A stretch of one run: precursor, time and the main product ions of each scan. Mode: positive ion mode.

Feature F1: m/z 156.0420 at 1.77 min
72.937 279
74.097 157
74.938 22
90.948 100
113.964 374
114.948 18
115.964 20
126.955 22
130.063 112
131.974 231
132.959 17
140.047 18
144.965 17
156.042 999

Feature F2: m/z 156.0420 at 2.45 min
72.937 617
74.097 193
74.938 31
90.948 213
108.958 32
113.964 907
114.965 22
115.964 88
130.063 115
131.974 469
132.959 29
132.976 27
133.975 37
156.042 999

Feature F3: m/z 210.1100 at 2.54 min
70.989 47
84.960 253
176.981 84
186.966 303
210.111 999

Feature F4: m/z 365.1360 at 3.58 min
152.808 29
194.115 159
220.855 33
256.106 27
365.136 999

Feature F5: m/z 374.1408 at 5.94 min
255.231 39
275.072 102
291.104 87
305.084 35
319.062 108
321.115 121
335.095 263
351.125 999
352.129 126

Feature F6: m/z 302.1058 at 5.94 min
58.894 40
71.975 41
84.960 72
119.939 41
130.067 45
260.147 46
279.090 999
297.101 542

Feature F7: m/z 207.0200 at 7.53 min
113.964 49
115.964 999
116.972 52
124.087 21
133.975 375
148.087 27
156.990 21
165.114 71
165.991 74
184.002 134

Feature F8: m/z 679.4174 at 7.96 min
112.923 86
128.961 81
168.030 89
219.176 112
251.982 81
274.864 74
535.342 95
642.139 89
679.419 999

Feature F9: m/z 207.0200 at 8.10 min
113.964 43
115.964 999
116.972 47
124.087 24
133.975 353
138.980 25
148.088 21
156.991 43
165.114 58
165.991 62
184.001 117

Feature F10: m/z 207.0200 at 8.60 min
113.964 55
115.964 999
116.972 46
124.087 25
133.975 373
148.087 33
156.990 26
165.113 68
165.991 70
166.097 35
184.002 125

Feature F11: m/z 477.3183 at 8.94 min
63.942 61
153.055 241
307.681 56
319.005 59
365.196 93
477.319 999

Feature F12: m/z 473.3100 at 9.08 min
57.070 209
116.053 187
126.909 43
155.832 43
172.115 108
249.068 216
305.130 342
361.193 999
417.255 270
470.050 54

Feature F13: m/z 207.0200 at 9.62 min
115.964 999
116.972 46
133.975 374
156.991 47
165.114 21
165.991 73
184.002 131

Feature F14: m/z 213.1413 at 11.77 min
83.086 31
129.048 182
131.027 44
145.043 260
148.977 232
162.993 999
163.996 31
179.100 53
190.989 72
191.006 39
191.024 292
195.131 157
197.110 74
213.142 730

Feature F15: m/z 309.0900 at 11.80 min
90.977 53
121.966 37
138.993 34
186.992 43
204.019 30
210.009 40
227.036 120
228.019 111
229.015 128
245.046 22
251.035 32
268.062 999
269.066 51
309.088 97

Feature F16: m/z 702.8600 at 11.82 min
62.960 21
90.977 501
109.937 22
158.964 511
226.952 999
231.830 27
294.940 30
300.240 32
339.836 25
362.927 108

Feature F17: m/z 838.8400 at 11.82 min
90.977 293
90.982 55
158.964 461
226.951 999
253.015 57
362.928 107
438.170 51
672.733 54

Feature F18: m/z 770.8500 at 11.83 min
80.049 53
90.977 485
93.067 50
158.964 556
164.004 63
226.952 999
362.926 112
398.738 85

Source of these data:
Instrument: Q Exactive
Sample: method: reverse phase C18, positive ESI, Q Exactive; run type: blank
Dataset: ABX 3D Mouse Plates 1-16
Repository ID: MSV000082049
